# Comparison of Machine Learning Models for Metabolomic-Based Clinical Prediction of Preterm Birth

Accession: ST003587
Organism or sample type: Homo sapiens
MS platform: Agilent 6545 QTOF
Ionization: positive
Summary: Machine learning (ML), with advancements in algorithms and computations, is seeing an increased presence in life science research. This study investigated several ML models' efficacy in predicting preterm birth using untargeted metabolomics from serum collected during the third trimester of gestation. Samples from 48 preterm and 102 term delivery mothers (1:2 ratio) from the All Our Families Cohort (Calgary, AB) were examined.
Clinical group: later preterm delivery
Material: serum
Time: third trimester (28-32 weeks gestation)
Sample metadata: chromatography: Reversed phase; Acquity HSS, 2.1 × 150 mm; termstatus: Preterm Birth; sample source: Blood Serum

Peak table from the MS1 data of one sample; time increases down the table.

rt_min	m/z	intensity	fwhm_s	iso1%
7.23	336.051	5.3e2	3	-
7.24	559.247	2.6e3	3	23
7.24	241.107	2.1e3	3	-
7.24	519.152	9.8e2	2	-
7.24	118.036	9.2e2	3	-
7.24	279.053	8.8e2	4	-
7.24	488.299	8.3e2	4	-
7.24	285.166	6.1e2	8	-
7.24	110.020	5.1e2	5	-
7.24	313.160	8.7e2	3	-
7.24	441.207	6.0e2	5	-
7.24	307.052	5.5e2	4	-
7.25	339.176	2.7e3	5	-
7.25	369.156	1.4e3	3	50
7.25	386.194	1.0e3	3	36
7.25	525.168	1.0e3	3	-
7.25	391.208	1.2e3	5	25
7.25	512.168	7.7e2	3	51
7.25	369.224	6.8e2	5	-
7.25	253.104	6.1e2	4	-
7.26	309.166	3.3e3	4	15
7.26	497.204	2.5e3	3	21
7.26	313.096	1.2e3	5	-
7.26	375.220	1.1e3	2	30
7.26	188.000	1.1e3	4	-
7.26	490.220	8.8e2	3	29
7.26	109.101	8.7e2	5	-
7.26	531.282	8.2e2	3	-
7.26	230.144	6.5e2	3	-
7.27	131.001	3.3e3	4	-
7.27	345.223	1.8e3	11	-
7.27	172.027	1.7e3	4	-
7.27	217.120	1.3e3	4	-
7.27	57.069	1.1e3	5	-
7.27	248.117	6.0e2	4	-
7.27	538.251	5.9e2	3	-
7.27	246.119	5.8e2	3	-
7.27	127.112	2.7e3	4	-
7.27	320.100	2.5e3	4	13
7.27	327.140	1.0e3	6	-
